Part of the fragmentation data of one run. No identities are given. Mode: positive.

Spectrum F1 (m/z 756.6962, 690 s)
158.999 -> I=120;
160.006 -> I=130;
269.166 -> I=135;
293.119 -> I=133;
320.222 -> I=179;
321.218 -> I=126;
338.806 -> I=124;
387.342 -> I=120;
515.494 -> I=130;
644.559 -> I=147;
696.666 -> I=135;
753.735 -> I=158;
754.719 -> I=128;
756.698 -> I=1000

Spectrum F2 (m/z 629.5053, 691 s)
116.126 -> I=86;
128.078 -> I=102;
175.073 -> I=83;
231.120 -> I=82;
234.999 -> I=76;
258.976 -> I=100;
260.020 -> I=74;
301.166 -> I=76;
498.571 -> I=86;
521.001 -> I=76;
547.943 -> I=86;
555.546 -> I=83;
626.034 -> I=77;
629.505 -> I=1000

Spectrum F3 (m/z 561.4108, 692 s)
143.817 -> I=109;
158.968 -> I=111;
162.991 -> I=114;
175.029 -> I=187;
225.035 -> I=135;
337.163 -> I=266;
343.228 -> I=109;
449.289 -> I=294;
451.306 -> I=119;
515.316 -> I=232;
536.866 -> I=107;
559.380 -> I=360;
559.517 -> I=1000;
561.412 -> I=663

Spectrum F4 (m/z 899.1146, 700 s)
175.138 -> I=581;
200.129 -> I=536;
202.061 -> I=598;
229.151 -> I=661;
258.159 -> I=571;
316.211 -> I=518;
345.729 -> I=598;
372.254 -> I=589;
487.326 -> I=1000;
620.228 -> I=571;
676.387 -> I=634;
678.619 -> I=518;
894.627 -> I=616;
899.110 -> I=562

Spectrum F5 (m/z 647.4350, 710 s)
193.120 -> I=70;
343.177 -> I=73;
449.306 -> I=76;
527.361 -> I=66;
600.325 -> I=70;
608.345 -> I=66;
608.421 -> I=1000;
609.242 -> I=62;
609.425 -> I=500;
609.542 -> I=62;
611.388 -> I=78;
612.898 -> I=69;
645.496 -> I=137;
647.436 -> I=169

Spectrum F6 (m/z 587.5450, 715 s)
130.161 -> I=122;
148.038 -> I=114;
192.054 -> I=125;
216.937 -> I=137;
226.949 -> I=232;
272.977 -> I=120;
312.041 -> I=116;
422.335 -> I=125;
474.316 -> I=282;
491.006 -> I=122;
530.369 -> I=176;
531.374 -> I=305;
584.985 -> I=166;
587.543 -> I=1000

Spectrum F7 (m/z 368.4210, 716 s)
90.974 -> I=89;
107.966 -> I=101;
162.048 -> I=177;
176.066 -> I=86;
183.182 -> I=84;
195.874 -> I=88;
221.081 -> I=98;
324.022 -> I=94;
324.323 -> I=225;
325.325 -> I=147;
338.319 -> I=93;
364.808 -> I=89;
365.082 -> I=129;
368.420 -> I=1000

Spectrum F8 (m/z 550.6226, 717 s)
124.934 -> I=140;
139.071 -> I=133;
140.070 -> I=124;
176.064 -> I=162;
184.888 -> I=144;
185.837 -> I=124;
200.973 -> I=117;
259.115 -> I=137;
298.351 -> I=390;
316.183 -> I=126;
347.047 -> I=133;
509.370 -> I=166;
548.840 -> I=133;
550.623 -> I=1000

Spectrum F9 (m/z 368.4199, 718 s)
90.978 -> I=80;
135.001 -> I=63;
163.055 -> I=88;
175.046 -> I=70;
176.063 -> I=92;
184.888 -> I=76;
198.122 -> I=72;
307.142 -> I=58;
319.770 -> I=62;
324.318 -> I=292;
325.330 -> I=58;
349.316 -> I=70;
366.887 -> I=61;
368.421 -> I=1000

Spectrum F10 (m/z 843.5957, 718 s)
159.132 -> I=98;
171.097 -> I=108;
176.071 -> I=89;
226.951 -> I=93;
273.182 -> I=93;
300.965 -> I=116;
368.247 -> I=98;
386.997 -> I=116;
516.003 -> I=159;
705.432 -> I=101;
709.938 -> I=104;
718.976 -> I=91;
841.638 -> I=93;
843.601 -> I=1000

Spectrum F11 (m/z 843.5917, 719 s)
158.961 -> I=108;
162.053 -> I=100;
200.943 -> I=103;
226.947 -> I=173;
244.832 -> I=98;
370.783 -> I=92;
436.277 -> I=107;
454.810 -> I=98;
750.129 -> I=103;
761.596 -> I=127;
762.611 -> I=97;
783.582 -> I=127;
841.604 -> I=103;
843.594 -> I=1000

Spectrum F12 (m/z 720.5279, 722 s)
158.963 -> I=123;
162.051 -> I=134;
175.022 -> I=126;
244.049 -> I=121;
437.271 -> I=172;
496.279 -> I=125;
497.273 -> I=214;
498.267 -> I=130;
549.381 -> I=126;
568.859 -> I=123;
578.522 -> I=172;
608.400 -> I=423;
610.418 -> I=135;
720.525 -> I=1000

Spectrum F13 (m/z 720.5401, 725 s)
200.124 -> I=78;
226.951 -> I=105;
234.131 -> I=78;
278.136 -> I=141;
280.828 -> I=84;
384.971 -> I=113;
402.943 -> I=103;
406.258 -> I=88;
496.294 -> I=95;
497.286 -> I=161;
548.392 -> I=211;
608.411 -> I=281;
609.415 -> I=215;
720.541 -> I=1000

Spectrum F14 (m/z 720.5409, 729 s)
87.044 -> I=83;
113.044 -> I=89;
200.131 -> I=97;
214.156 -> I=81;
218.918 -> I=88;
226.950 -> I=170;
324.140 -> I=104;
496.291 -> I=203;
548.386 -> I=132;
577.531 -> I=87;
608.415 -> I=504;
609.423 -> I=166;
610.429 -> I=130;
720.543 -> I=1000

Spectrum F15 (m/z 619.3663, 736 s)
129.084 -> I=113;
131.173 -> I=155;
184.888 -> I=153;
210.051 -> I=196;
226.870 -> I=109;
238.947 -> I=107;
252.877 -> I=113;
329.004 -> I=111;
438.284 -> I=122;
481.008 -> I=107;
601.070 -> I=116;
606.560 -> I=116;
616.582 -> I=188;
619.367 -> I=1000

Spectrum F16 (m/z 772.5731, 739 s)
176.064 -> I=109;
187.773 -> I=109;
260.730 -> I=122;
265.073 -> I=155;
283.083 -> I=182;
322.207 -> I=150;
335.217 -> I=150;
354.202 -> I=109;
391.280 -> I=587;
392.283 -> I=168;
519.361 -> I=167;
555.408 -> I=120;
660.441 -> I=124;
772.569 -> I=1000

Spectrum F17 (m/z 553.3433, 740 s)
199.131 -> I=151;
203.123 -> I=149;
226.955 -> I=227;
265.149 -> I=209;
294.937 -> I=166;
311.292 -> I=151;
313.231 -> I=156;
313.324 -> I=174;
319.838 -> I=154;
330.860 -> I=149;
550.629 -> I=1000;
551.402 -> I=149;
551.632 -> I=609;
553.349 -> I=161

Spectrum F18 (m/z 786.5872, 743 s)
87.049 -> I=48;
87.072 -> I=49;
158.966 -> I=69;
206.048 -> I=50;
226.951 -> I=68;
353.163 -> I=52;
420.884 -> I=50;
514.805 -> I=53;
547.197 -> I=51;
672.451 -> I=67;
675.468 -> I=54;
784.564 -> I=329;
784.697 -> I=61;
786.584 -> I=1000

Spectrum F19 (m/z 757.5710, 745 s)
87.045 -> I=63;
171.107 -> I=57;
186.123 -> I=68;
216.921 -> I=58;
218.919 -> I=89;
298.018 -> I=63;
321.229 -> I=69;
516.409 -> I=76;
645.446 -> I=88;
689.498 -> I=93;
691.512 -> I=156;
692.495 -> I=65;
753.539 -> I=81;
757.569 -> I=1000

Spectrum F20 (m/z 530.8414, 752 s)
90.978 -> I=189;
158.967 -> I=263;
162.050 -> I=215;
176.068 -> I=189;
226.950 -> I=1000;
228.186 -> I=175;
228.950 -> I=239;
244.781 -> I=178;
286.985 -> I=185;
324.365 -> I=178;
403.251 -> I=182;
463.272 -> I=232;
465.330 -> I=182;
466.354 -> I=195

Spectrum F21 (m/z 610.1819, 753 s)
149.042 -> I=286;
176.062 -> I=221;
204.106 -> I=191;
216.919 -> I=183;
218.916 -> I=245;
220.855 -> I=178;
221.089 -> I=259;
240.096 -> I=264;
267.004 -> I=226;
281.055 -> I=482;
287.004 -> I=186;
355.066 -> I=1000;
357.077 -> I=391;
400.982 -> I=270

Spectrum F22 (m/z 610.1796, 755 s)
149.043 -> I=428;
221.084 -> I=598;
239.093 -> I=769;
240.091 -> I=288;
266.997 -> I=286;
281.051 -> I=247;
285.007 -> I=462;
299.058 -> I=507;
355.067 -> I=1000;
356.069 -> I=450;
357.061 -> I=312;
416.032 -> I=205;
417.035 -> I=227;
418.992 -> I=260

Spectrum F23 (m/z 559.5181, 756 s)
82.946 -> I=105;
90.973 -> I=155;
151.090 -> I=95;
158.960 -> I=107;
176.068 -> I=97;
190.030 -> I=99;
216.921 -> I=141;
226.953 -> I=348;
253.111 -> I=107;
294.936 -> I=116;
294.963 -> I=86;
490.317 -> I=90;
557.555 -> I=123;
559.513 -> I=1000

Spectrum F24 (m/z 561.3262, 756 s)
120.985 -> I=136;
158.961 -> I=238;
162.048 -> I=139;
200.954 -> I=280;
310.302 -> I=155;
360.193 -> I=152;
399.224 -> I=194;
472.417 -> I=148;
515.321 -> I=164;
515.410 -> I=146;
559.383 -> I=773;
559.448 -> I=210;
559.517 -> I=1000;
561.322 -> I=589

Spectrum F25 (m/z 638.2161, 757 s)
157.029 -> I=475;
158.966 -> I=813;
162.046 -> I=655;
176.065 -> I=748;
226.948 -> I=1000;
231.042 -> I=511;
260.916 -> I=439;
299.167 -> I=453;
301.213 -> I=446;
311.298 -> I=568;
389.250 -> I=439;
434.963 -> I=460;
588.392 -> I=482;
593.548 -> I=453

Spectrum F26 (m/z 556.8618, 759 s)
90.974 -> I=500;
156.139 -> I=541;
165.087 -> I=524;
184.888 -> I=452;
189.121 -> I=476;
199.127 -> I=436;
216.924 -> I=831;
226.955 -> I=1000;
299.054 -> I=484;
299.305 -> I=532;
355.339 -> I=492;
534.800 -> I=436;
553.633 -> I=436;
554.311 -> I=581

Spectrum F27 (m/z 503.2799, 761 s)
162.048 -> I=225;
162.995 -> I=107;
172.986 -> I=141;
175.948 -> I=115;
184.886 -> I=219;
285.130 -> I=119;
287.138 -> I=111;
301.208 -> I=111;
367.064 -> I=119;
377.845 -> I=137;
399.221 -> I=184;
457.278 -> I=236;
460.198 -> I=121;
503.279 -> I=1000

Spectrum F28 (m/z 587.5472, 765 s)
97.100 -> I=159;
135.000 -> I=173;
147.090 -> I=190;
157.063 -> I=195;
175.048 -> I=184;
178.070 -> I=173;
215.163 -> I=170;
226.954 -> I=255;
317.912 -> I=161;
459.332 -> I=266;
461.321 -> I=181;
585.509 -> I=252;
585.621 -> I=161;
587.543 -> I=1000

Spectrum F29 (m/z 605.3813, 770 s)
82.943 -> I=111;
87.042 -> I=127;
130.159 -> I=95;
225.157 -> I=115;
413.045 -> I=95;
438.204 -> I=98;
514.077 -> I=98;
537.394 -> I=1000;
537.465 -> I=173;
538.398 -> I=338;
539.392 -> I=142;
540.423 -> I=95;
587.384 -> I=118;
603.403 -> I=556

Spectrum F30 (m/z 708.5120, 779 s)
350.161 -> I=98;
439.209 -> I=176;
495.265 -> I=459;
496.272 -> I=174;
497.278 -> I=119;
551.329 -> I=808;
552.332 -> I=489;
607.391 -> I=1000;
608.396 -> I=387;
609.395 -> I=104;
663.455 -> I=982;
664.459 -> I=556;
664.533 -> I=131;
665.462 -> I=99

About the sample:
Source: Pseudomonas aeruginosa
Instrument: maXis
Preparation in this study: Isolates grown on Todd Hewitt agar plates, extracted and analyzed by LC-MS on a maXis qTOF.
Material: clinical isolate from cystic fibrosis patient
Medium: Todd Hewitt agar
Title: CF Strains Todd Hewitt Agar
